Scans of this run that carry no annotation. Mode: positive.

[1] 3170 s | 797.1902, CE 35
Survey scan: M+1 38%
-----
(261.159,4)
(271.089,54)
(433.107,6)
(475.053,2)
(519.069,100)
(549.136,5)
(651.053,5)
(711.019,3)
-----

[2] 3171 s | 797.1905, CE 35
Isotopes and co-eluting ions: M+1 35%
-----
(261.220,3)
(271.096,52)
(433.061,6)
(475.166,3)
(519.121,100)
(549.202,5)
(651.198,5)
(711.063,2)
-----

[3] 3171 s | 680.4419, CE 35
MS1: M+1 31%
-----
(265.064,30)
(278.891,24)
(283.273,19)
(297.207,21)
(309.054,25)
(323.130,49)
(337.019,42)
(341.159,56)
(367.208,100)
(381.188,74)
(385.259,34)
(397.057,18)
(398.150,15)
(411.108,32)
(425.061,48)
(533.375,42)
(644.569,24)
(662.332,33)
-----

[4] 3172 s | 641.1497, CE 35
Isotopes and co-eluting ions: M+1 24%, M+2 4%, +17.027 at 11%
-----
(303.080,100)
(327.207,3)
(339.042,73)
(345.208,75)
(369.190,3)
(411.151,29)
(429.072,3)
(447.229,3)
(464.928,5)
(465.537,3)
(479.402,3)
(503.261,7)
(521.205,3)
(587.262,3)
(597.273,4)
(605.158,5)
(622.476,13)
(623.143,59)
-----

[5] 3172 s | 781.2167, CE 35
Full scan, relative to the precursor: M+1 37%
-----
(258.129,4)
(286.034,8)
(301.045,82)
(463.004,11)
(505.126,4)
(533.181,5)
(549.065,100)
(695.043,4)
(763.228,2)
-----

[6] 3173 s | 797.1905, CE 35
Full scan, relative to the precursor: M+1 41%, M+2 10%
-----
(261.107,4)
(271.024,58)
(433.068,7)
(475.145,3)
(519.059,100)
(549.196,4)
(651.090,4)
(710.891,2)
-----

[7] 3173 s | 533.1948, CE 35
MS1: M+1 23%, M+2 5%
-----
(220.907,6)
(261.126,11)
(267.330,7)
(269.126,8)
(271.064,38)
(272.141,6)
(315.268,6)
(341.187,6)
(342.048,8)
(353.138,23)
(371.320,7)
(403.208,26)
(433.381,7)
(476.338,9)
(487.358,14)
(488.651,6)
(490.907,9)
(515.076,100)
-----

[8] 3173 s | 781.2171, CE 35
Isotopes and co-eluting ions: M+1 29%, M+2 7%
-----
(258.030,4)
(286.085,9)
(301.076,78)
(463.061,10)
(505.127,5)
(533.193,5)
(549.060,100)
(695.084,4)
-----

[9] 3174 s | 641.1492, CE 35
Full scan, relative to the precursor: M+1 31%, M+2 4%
-----
(241.070,5)
(303.119,100)
(321.034,4)
(327.007,3)
(339.024,78)
(345.065,59)
(411.159,20)
(429.174,9)
(447.178,6)
(465.086,3)
(493.903,3)
(502.943,3)
(583.287,3)
(597.411,4)
(604.543,4)
(605.416,3)
(622.565,20)
(623.222,50)
-----

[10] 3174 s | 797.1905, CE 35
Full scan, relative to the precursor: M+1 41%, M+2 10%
-----
(261.052,4)
(271.032,60)
(272.164,30)
(433.083,5)
(434.146,5)
(476.206,2)
(519.079,70)
(520.175,100)
(549.140,4)
(550.207,7)
(652.106,6)
(712.115,3)
(780.181,3)
-----

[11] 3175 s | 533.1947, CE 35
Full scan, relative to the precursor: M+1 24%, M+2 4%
-----
(261.151,17)
(267.105,9)
(271.180,46)
(285.081,39)
(403.045,50)
(433.318,11)
(468.096,19)
(471.478,20)
(483.334,18)
(487.094,11)
(489.709,10)
(494.714,19)
(497.285,13)
(503.983,13)
(509.893,15)
(515.150,100)
(516.350,19)
(523.625,8)
-----

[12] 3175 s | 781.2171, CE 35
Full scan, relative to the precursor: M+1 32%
-----
(258.099,4)
(286.041,8)
(301.095,77)
(463.070,8)
(505.162,4)
(533.286,4)
(549.125,100)
(695.044,4)
(762.916,2)
-----

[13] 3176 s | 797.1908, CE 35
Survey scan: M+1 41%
-----
(261.185,3)
(262.136,3)
(271.036,56)
(272.097,30)
(433.121,5)
(434.158,5)
(519.127,64)
(520.191,100)
(549.075,3)
(550.233,8)
(652.095,6)
(712.105,3)
(779.921,4)
-----

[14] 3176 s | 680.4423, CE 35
-----
(265.102,24)
(283.140,14)
(297.085,30)
(309.099,27)
(323.018,62)
(327.187,21)
(337.051,42)
(341.102,45)
(353.083,21)
(367.045,100)
(381.107,50)
(397.175,23)
(411.125,85)
(424.915,32)
(515.290,24)
(533.285,80)
(645.032,13)
(662.135,32)
-----

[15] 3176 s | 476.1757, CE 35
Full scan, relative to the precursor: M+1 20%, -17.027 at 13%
-----
(154.916,13)
(170.070,18)
(178.920,12)
(182.996,3)
(211.076,100)
(270.324,3)
(301.347,3)
(319.203,22)
(405.231,11)
(407.161,2)
(416.395,3)
(422.861,15)
(430.388,3)
(440.890,35)
(448.149,4)
(458.318,19)
(459.172,29)
(460.179,8)
-----

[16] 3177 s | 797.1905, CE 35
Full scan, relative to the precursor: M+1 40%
-----
(261.088,3)
(262.132,2)
(271.025,58)
(272.076,34)
(433.046,6)
(434.174,4)
(475.182,3)
(476.111,3)
(519.144,69)
(520.119,100)
(549.076,3)
(550.192,7)
(651.073,3)
(652.179,5)
(712.058,3)
(780.050,3)
-----

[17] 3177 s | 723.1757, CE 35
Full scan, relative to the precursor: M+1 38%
-----
(258.026,4)
(286.101,12)
(301.099,100)
(505.152,2)
(549.069,18)
(637.012,11)
(705.129,3)
-----

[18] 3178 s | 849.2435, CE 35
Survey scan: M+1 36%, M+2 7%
-----
(271.021,38)
(433.045,7)
(519.132,100)
(565.096,9)
(583.197,7)
(601.183,2)
(787.152,17)
(812.964,3)
(831.016,54)
-----

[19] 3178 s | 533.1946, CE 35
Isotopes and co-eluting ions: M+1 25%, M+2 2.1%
-----
(167.018,5)
(221.215,5)
(235.166,4)
(262.145,5)
(271.041,13)
(272.158,7)
(339.794,9)
(383.750,6)
(403.929,16)
(424.984,7)
(455.492,6)
(483.409,4)
(485.570,6)
(490.228,7)
(498.055,5)
(499.157,17)
(516.162,28)
(517.285,100)
-----

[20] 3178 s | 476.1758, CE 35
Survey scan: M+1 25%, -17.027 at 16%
-----
(149.106,2)
(151.026,3)
(155.022,3)
(170.019,15)
(178.941,7)
(211.031,100)
(271.247,2)
(319.060,14)
(405.004,8)
(422.876,6)
(440.855,17)
(441.500,2)
(458.305,11)
(459.101,28)
-----

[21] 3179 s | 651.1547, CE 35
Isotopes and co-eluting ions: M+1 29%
-----
(271.025,100)
(403.182,2)
(433.133,4)
(475.115,3)
(519.082,63)
(565.049,6)
-----

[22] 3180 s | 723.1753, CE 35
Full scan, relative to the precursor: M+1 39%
-----
(258.168,5)
(271.090,2)
(286.051,12)
(301.137,100)
(475.180,2)
(505.041,2)
(549.183,19)
(637.111,10)
(679.192,2)
(705.202,2)
-----

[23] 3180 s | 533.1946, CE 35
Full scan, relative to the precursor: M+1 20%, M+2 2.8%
-----
(235.072,15)
(262.176,12)
(270.920,10)
(380.212,6)
(389.335,5)
(398.913,8)
(404.787,10)
(468.183,5)
(469.261,11)
(473.290,7)
(488.520,5)
(492.089,5)
(498.435,7)
(499.496,8)
(502.909,10)
(516.020,16)
(517.176,100)
(524.607,9)
-----

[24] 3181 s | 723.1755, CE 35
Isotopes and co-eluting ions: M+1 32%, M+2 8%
-----
(258.076,5)
(286.123,12)
(301.051,100)
(549.122,19)
(637.110,11)
(679.144,2)
(705.070,3)
-----

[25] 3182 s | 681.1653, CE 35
-----
(258.088,3)
(286.022,10)
(301.132,100)
(353.160,2)
(367.103,4)
(397.185,2)
(411.174,8)
(433.079,3)
(455.154,4)
(463.151,4)
(505.100,4)
(533.303,3)
(549.050,50)
(595.043,7)
-----

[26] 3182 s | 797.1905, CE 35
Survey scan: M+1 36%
-----
(261.094,5)
(271.025,61)
(272.045,47)
(273.128,20)
(433.078,3)
(434.145,5)
(435.220,4)
(519.157,44)
(520.118,76)
(521.084,100)
(529.297,3)
(550.162,3)
(551.216,9)
(652.085,3)
(653.155,7)
(713.060,3)
(754.975,3)
(781.159,4)
-----

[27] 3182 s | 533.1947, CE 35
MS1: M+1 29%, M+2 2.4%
-----
(260.901,11)
(262.058,13)
(271.304,19)
(272.317,15)
(328.858,15)
(331.393,12)
(367.430,15)
(370.281,10)
(372.440,28)
(469.400,41)
(470.557,10)
(473.352,11)
(491.407,10)
(500.572,10)
(502.333,13)
(510.427,18)
(516.574,86)
(517.354,100)
-----

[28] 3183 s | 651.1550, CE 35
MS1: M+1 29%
-----
(271.031,100)
(403.153,2)
(433.107,4)
(475.172,3)
(519.043,62)
(565.035,5)
-----

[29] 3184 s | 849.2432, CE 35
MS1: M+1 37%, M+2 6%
-----
(271.042,55)
(272.122,30)
(433.226,4)
(434.177,3)
(519.072,78)
(520.171,100)
(565.313,6)
(566.280,9)
(583.414,8)
(584.311,7)
(601.030,3)
(602.158,8)
(746.137,2)
(764.104,2)
(787.669,9)
(788.283,28)
(814.121,10)
(832.053,90)
-----

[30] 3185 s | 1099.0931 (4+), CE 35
-----
(822.422,15)
(893.464,15)
(980.489,25)
(1015.370,16)
(1053.080,49)
(1072.276,42)
(1133.069,82)
(1139.158,27)
(1167.994,78)
(1185.751,51)
(1191.587,39)
(1226.990,23)
(1235.311,68)
(1277.847,64)
(1278.509,32)
(1327.245,51)
(1364.958,100)
(1407.470,76)
-----

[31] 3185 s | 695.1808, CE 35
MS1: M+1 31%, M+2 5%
-----
(299.087,6)
(301.088,3)
(315.115,100)
(447.152,4)
(563.031,46)
(609.173,3)
-----

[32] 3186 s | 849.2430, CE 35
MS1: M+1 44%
-----
(271.002,47)
(272.030,24)
(432.980,7)
(434.065,3)
(519.109,60)
(520.174,100)
(561.125,2)
(565.324,4)
(566.230,4)
(583.193,3)
(584.161,10)
(602.329,3)
(787.524,7)
(788.277,24)
(814.036,8)
(832.065,77)
-----

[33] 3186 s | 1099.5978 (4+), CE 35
-----
(691.413,14)
(822.442,16)
(980.475,26)
(1015.398,29)
(1052.973,41)
(1072.201,33)
(1132.931,82)
(1139.021,36)
(1161.755,16)
(1167.874,70)
(1185.472,46)
(1191.556,34)
(1226.972,24)
(1235.279,67)
(1277.940,90)
(1327.253,49)
(1364.674,92)
(1407.464,100)
-----

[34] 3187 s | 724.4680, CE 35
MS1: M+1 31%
-----
(286.157,8)
(287.041,10)
(301.090,100)
(302.070,94)
(323.018,12)
(366.838,9)
(385.171,11)
(410.919,9)
(425.135,11)
(429.116,16)
(441.101,14)
(469.003,19)
(473.100,9)
(513.048,8)
(549.341,7)
(550.144,22)
(637.920,16)
(706.330,13)
-----

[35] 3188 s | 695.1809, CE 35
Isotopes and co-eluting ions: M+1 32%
-----
(299.050,5)
(301.215,6)
(315.086,100)
(447.156,4)
(563.050,49)
(609.163,2)
-----

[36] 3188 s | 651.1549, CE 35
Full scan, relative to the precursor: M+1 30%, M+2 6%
-----
(271.053,100)
(272.032,80)
(403.168,3)
(433.042,3)
(434.137,6)
(475.116,2)
(476.150,4)
(502.166,2)
(519.166,34)
(520.082,77)
(565.093,3)
(566.095,10)
(634.328,2)
-----

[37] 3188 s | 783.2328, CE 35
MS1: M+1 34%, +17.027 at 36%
-----
(301.145,71)
(302.042,28)
(303.239,34)
(345.083,16)
(381.203,19)
(387.026,10)
(422.985,11)
(465.296,10)
(534.411,13)
(535.187,33)
(540.760,11)
(548.967,23)
(550.012,45)
(551.139,100)
(592.883,11)
(747.191,25)
(764.643,16)
(765.380,24)
-----

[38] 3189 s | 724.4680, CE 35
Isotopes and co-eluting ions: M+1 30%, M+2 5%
-----
(278.844,11)
(286.030,15)
(287.119,10)
(301.070,100)
(302.098,90)
(323.036,13)
(367.083,19)
(381.103,8)
(385.271,19)
(410.981,13)
(425.052,26)
(429.157,20)
(441.109,18)
(468.943,20)
(550.214,30)
(638.158,17)
(688.766,8)
(706.388,12)
-----

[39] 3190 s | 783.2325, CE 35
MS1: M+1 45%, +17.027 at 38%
-----
(258.173,13)
(286.093,12)
(301.038,73)
(302.112,54)
(303.206,41)
(345.228,27)
(381.083,28)
(498.995,20)
(535.028,48)
(549.084,43)
(550.078,63)
(551.159,100)
(575.142,26)
(576.824,15)
(592.794,15)
(746.947,30)
(764.237,14)
(765.378,73)
-----

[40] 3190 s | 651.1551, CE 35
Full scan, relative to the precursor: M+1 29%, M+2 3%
-----
(271.065,100)
(272.078,87)
(404.221,3)
(433.076,2)
(434.151,6)
(475.158,2)
(476.229,4)
(502.209,3)
(519.126,30)
(520.192,87)
(566.083,8)
(634.288,3)
-----

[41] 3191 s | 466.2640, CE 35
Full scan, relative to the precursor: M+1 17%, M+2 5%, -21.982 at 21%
-----
(150.122,22)
(154.999,21)
(179.211,28)
(239.162,28)
(257.177,40)
(258.958,96)
(269.085,98)
(277.329,23)
(287.182,89)
(294.737,38)
(303.272,28)
(317.038,23)
(343.292,31)
(422.220,44)
(434.417,24)
(438.263,29)
(448.197,100)
(457.815,68)
-----

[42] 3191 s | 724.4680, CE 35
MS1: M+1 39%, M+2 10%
-----
(265.020,11)
(286.064,18)
(287.135,14)
(301.073,92)
(302.162,100)
(309.071,11)
(322.944,17)
(367.021,36)
(380.778,18)
(385.286,24)
(410.847,24)
(425.171,22)
(429.069,19)
(441.074,33)
(469.263,22)
(550.137,28)
(638.271,17)
(706.092,20)
-----

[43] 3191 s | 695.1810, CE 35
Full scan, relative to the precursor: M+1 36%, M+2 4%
-----
(299.138,7)
(301.209,13)
(315.105,100)
(447.232,3)
(477.038,3)
(563.093,52)
(609.055,4)
-----

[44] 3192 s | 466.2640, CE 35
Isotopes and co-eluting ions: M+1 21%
-----
(161.036,15)
(173.111,15)
(221.142,16)
(232.946,38)
(241.070,16)
(251.113,50)
(257.033,23)
(269.208,66)
(281.169,22)
(287.079,85)
(295.288,44)
(313.264,27)
(317.153,49)
(365.329,23)
(409.444,41)
(422.296,27)
(448.244,100)
(449.146,21)
-----

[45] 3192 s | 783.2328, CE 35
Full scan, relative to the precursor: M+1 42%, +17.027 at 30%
-----
(301.130,69)
(302.096,41)
(303.196,50)
(381.111,39)
(387.362,15)
(399.000,23)
(423.220,27)
(499.254,18)
(516.948,29)
(534.995,39)
(549.342,20)
(550.289,68)
(551.110,100)
(559.140,24)
(575.148,29)
(747.122,21)
(764.757,78)
(765.523,26)
-----

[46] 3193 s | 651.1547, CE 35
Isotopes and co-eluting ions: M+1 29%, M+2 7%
-----
(271.047,100)
(272.081,79)
(404.179,4)
(433.122,4)
(434.098,6)
(476.221,3)
(519.118,38)
(520.186,81)
(565.321,3)
(566.174,8)
-----

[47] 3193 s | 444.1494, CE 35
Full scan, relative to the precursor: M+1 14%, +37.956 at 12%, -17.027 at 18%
-----
(151.060,7)
(173.198,5)
(189.066,13)
(191.072,6)
(203.046,24)
(205.013,4)
(221.036,7)
(230.785,8)
(234.989,5)
(245.060,16)
(266.078,5)
(269.007,13)
(287.160,24)
(305.009,8)
(373.046,7)
(380.822,8)
(391.070,45)
(427.243,100)
-----

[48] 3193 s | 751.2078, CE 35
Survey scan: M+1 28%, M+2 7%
-----
(233.135,5)
(258.099,7)
(271.117,97)
(286.136,9)
(301.065,100)
(343.171,2)
(433.160,5)
(463.068,44)
(475.044,2)
(503.258,9)
(519.111,89)
(589.153,8)
(617.386,8)
(665.148,4)
(718.998,2)
(732.426,3)
(733.227,4)
-----

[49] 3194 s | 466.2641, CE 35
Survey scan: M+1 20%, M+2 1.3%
-----
(179.213,19)
(215.051,10)
(221.206,19)
(233.080,15)
(251.134,14)
(256.992,7)
(258.740,43)
(269.182,26)
(277.012,10)
(287.161,100)
(294.344,10)
(295.019,53)
(298.927,14)
(314.348,8)
(317.055,16)
(422.414,17)
(448.160,22)
(449.187,9)
-----

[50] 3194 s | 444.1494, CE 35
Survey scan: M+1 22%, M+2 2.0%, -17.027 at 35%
-----
(173.135,6)
(175.008,4)
(178.977,5)
(189.095,11)
(191.017,7)
(203.068,18)
(221.011,13)
(230.845,6)
(235.134,5)
(245.061,19)
(269.047,10)
(287.175,18)
(304.974,5)
(372.885,6)
(380.923,7)
(390.996,40)
(408.810,5)
(427.097,100)
-----

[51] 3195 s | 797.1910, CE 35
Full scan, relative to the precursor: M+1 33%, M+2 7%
-----
(261.105,4)
(271.053,63)
(403.003,2)
(433.045,4)
(475.159,2)
(519.114,100)
(549.155,4)
(651.191,3)
-----

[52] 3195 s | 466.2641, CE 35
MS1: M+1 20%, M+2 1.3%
-----
(219.239,33)
(241.953,19)
(244.184,17)
(258.128,41)
(258.881,37)
(259.765,24)
(269.243,17)
(270.242,43)
(287.130,39)
(287.992,50)
(295.281,50)
(296.169,25)
(405.258,17)
(409.302,17)
(423.260,47)
(428.036,17)
(449.309,100)
(450.307,39)
-----

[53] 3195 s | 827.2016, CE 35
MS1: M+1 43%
-----
(271.007,95)
(286.206,3)
(290.985,5)
(301.179,28)
(313.105,5)
(367.134,3)
(403.238,2)
(433.181,3)
(462.961,2)
(501.168,3)
(519.145,100)
(549.032,41)
(561.170,3)
(579.233,24)
(651.221,2)
(681.353,2)
(703.001,3)
(809.264,6)
-----

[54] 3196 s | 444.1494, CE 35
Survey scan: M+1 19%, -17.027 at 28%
-----
(179.114,9)
(189.067,31)
(191.175,16)
(203.066,45)
(221.009,22)
(230.959,14)
(245.014,44)
(269.220,9)
(287.053,26)
(305.144,18)
(339.122,7)
(373.148,11)
(380.936,11)
(390.985,82)
(400.471,6)
(409.193,7)
(426.515,24)
(427.250,100)
-----

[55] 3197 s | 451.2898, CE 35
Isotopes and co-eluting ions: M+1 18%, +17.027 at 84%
-----
(159.068,12)
(271.064,21)
(284.216,11)
(289.099,21)
(339.412,8)
(345.108,6)
(347.376,13)
(349.387,16)
(368.817,11)
(382.352,7)
(383.900,14)
(393.377,6)
(407.189,34)
(419.066,12)
(423.202,9)
(424.303,7)
(433.260,100)
(434.146,7)
-----

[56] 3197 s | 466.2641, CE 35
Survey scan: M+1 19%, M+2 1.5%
-----
(174.138,21)
(222.232,19)
(251.982,20)
(259.947,26)
(269.236,31)
(270.137,78)
(287.065,27)
(288.029,70)
(295.056,45)
(296.016,42)
(333.137,30)
(379.276,19)
(423.315,33)
(431.170,32)
(432.305,18)
(449.184,100)
(452.090,29)
(458.967,23)
-----

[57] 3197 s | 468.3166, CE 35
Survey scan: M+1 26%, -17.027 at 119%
-----
(201.243,6)
(253.225,6)
(287.078,6)
(289.113,8)
(303.164,31)
(321.214,6)
(331.151,9)
(403.916,7)
(422.276,13)
(424.311,10)
(425.341,6)
(436.247,6)
(438.993,10)
(441.497,6)
(450.300,100)
(451.340,17)
(454.664,11)
(458.797,7)
-----

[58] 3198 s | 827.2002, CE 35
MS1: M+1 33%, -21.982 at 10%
-----
(245.211,2)
(271.048,100)
(286.221,4)
(291.067,7)
(301.161,28)
(309.156,4)
(313.138,4)
(367.251,3)
(385.088,2)
(463.168,5)
(475.193,2)
(501.116,3)
(519.118,90)
(549.111,31)
(561.096,3)
(579.168,21)
(651.003,3)
(809.059,7)
-----

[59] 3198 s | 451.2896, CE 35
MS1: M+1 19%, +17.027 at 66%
-----
(234.892,18)
(249.104,18)
(269.179,29)
(282.327,29)
(289.349,42)
(327.403,20)
(339.340,17)
(347.800,22)
(393.412,35)
(394.801,26)
(395.737,43)
(407.193,86)
(408.061,36)
(417.806,56)
(420.785,26)
(423.246,21)
(433.060,95)
(434.342,100)
-----

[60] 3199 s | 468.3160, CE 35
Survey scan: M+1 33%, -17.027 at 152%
-----
(286.253,7)
(287.697,8)
(288.898,8)
(296.227,8)
(296.878,7)
(303.134,70)
(305.126,7)
(380.259,9)
(387.260,11)
(403.383,31)
(409.997,9)
(426.262,9)
(432.287,14)
(445.976,15)
(450.298,100)
(451.352,25)
(454.277,10)
(459.135,25)
-----

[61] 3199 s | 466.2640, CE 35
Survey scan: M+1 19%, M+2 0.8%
-----
(216.097,13)
(222.849,10)
(234.160,23)
(251.274,12)
(252.052,10)
(269.308,12)
(270.254,18)
(287.015,17)
(288.057,43)
(295.044,15)
(295.941,14)
(409.371,20)
(422.941,28)
(431.194,15)
(449.354,100)
(450.996,15)
(452.520,13)
(457.993,15)
-----

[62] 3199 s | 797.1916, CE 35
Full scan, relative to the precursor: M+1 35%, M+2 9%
-----
(261.026,4)
(271.041,76)
(403.183,3)
(433.015,5)
(475.084,2)
(519.028,100)
(549.039,11)
(651.205,4)
(779.363,3)
-----

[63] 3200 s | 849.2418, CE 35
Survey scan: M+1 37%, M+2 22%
-----
(271.151,58)
(313.285,4)
(433.051,6)
(475.256,4)
(519.121,100)
(539.253,2)
(565.195,5)
(583.169,6)
(601.268,6)
(787.105,13)
(795.078,2)
(813.289,3)
(831.100,41)
-----

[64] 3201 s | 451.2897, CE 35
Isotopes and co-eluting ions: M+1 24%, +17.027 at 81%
-----
(227.119,8)
(263.099,11)
(270.212,10)
(288.809,12)
(295.299,11)
(317.140,11)
(322.183,12)
(358.848,9)
(363.178,15)
(391.273,19)
(393.135,9)
(397.280,8)
(405.220,12)
(407.415,17)
(409.296,11)
(424.415,15)
(433.142,100)
(437.417,17)
-----

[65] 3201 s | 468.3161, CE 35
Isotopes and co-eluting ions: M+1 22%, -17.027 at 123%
-----
(160.894,3)
(221.018,3)
(289.300,8)
(303.141,30)
(329.225,3)
(389.076,10)
(394.231,6)
(411.291,4)
(416.889,5)
(430.466,4)
(435.293,9)
(440.211,4)
(446.694,4)
(450.276,100)
(451.100,9)
(458.788,20)
(459.544,4)
(460.496,3)
-----

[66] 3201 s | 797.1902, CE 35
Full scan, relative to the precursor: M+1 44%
-----
(261.149,5)
(271.064,84)
(313.174,2)
(403.196,3)
(433.079,3)
(519.058,100)
(549.140,9)
(650.990,4)
(710.780,3)
(779.083,3)
-----

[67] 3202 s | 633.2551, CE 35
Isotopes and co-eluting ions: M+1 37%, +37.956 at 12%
-----
(597.297,36)
(615.220,100)
-----

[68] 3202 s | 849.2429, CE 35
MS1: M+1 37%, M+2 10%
-----
(271.165,61)
(313.122,3)
(433.104,3)
(519.149,100)
(565.258,3)
(582.615,2)
(583.305,6)
(601.107,7)
(787.161,10)
(831.186,41)
-----

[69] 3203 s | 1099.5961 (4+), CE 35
-----
(563.345,18)
(893.471,18)
(980.538,33)
(1015.328,14)
(1053.081,62)
(1072.085,27)
(1132.740,84)
(1138.393,16)
(1139.066,15)
(1167.867,82)
(1185.529,54)
(1191.823,31)
(1226.917,24)
(1235.279,64)
(1277.858,100)
(1326.983,73)
(1364.644,92)
(1407.350,78)
-----

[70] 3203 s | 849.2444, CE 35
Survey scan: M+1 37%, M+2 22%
-----
(271.155,64)
(367.138,3)
(433.101,7)
(475.215,4)
(519.148,100)
(539.239,2)
(565.174,5)
(582.688,4)
(583.350,8)
(601.218,8)
(787.078,9)
(805.180,3)
(831.157,30)
-----

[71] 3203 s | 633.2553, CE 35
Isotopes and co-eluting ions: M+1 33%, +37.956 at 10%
-----
(597.271,40)
(615.292,100)
-----

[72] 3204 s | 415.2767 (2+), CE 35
-----
(147.090,48)
(192.567,12)
(214.571,60)
(236.592,58)
(258.453,51)
(280.558,53)
(302.514,52)
(324.195,29)
(368.575,12)
(397.411,27)
(406.697,46)
(490.284,21)
(534.340,70)
(578.258,100)
(622.358,71)
(666.450,45)
(680.250,14)
(710.368,29)
-----

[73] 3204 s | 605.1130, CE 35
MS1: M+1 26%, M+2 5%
-----
(271.052,100)
(519.111,9)
(561.117,2)
(586.447,2)
(587.330,2)
-----

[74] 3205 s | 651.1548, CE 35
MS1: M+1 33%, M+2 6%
-----
(271.078,100)
(433.154,5)
(475.053,3)
(519.077,60)
(565.019,6)
-----

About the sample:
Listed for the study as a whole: Petroselinum crispum, blank sample
Mass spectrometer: LTQ-FT (Thermo Fisher Scientific)
Sample: cultivar: Paramount; treatment: greenhouse grown; organism: Petroselinum crispum; tissue: shoot
Study: LC-MS analysis of parsley
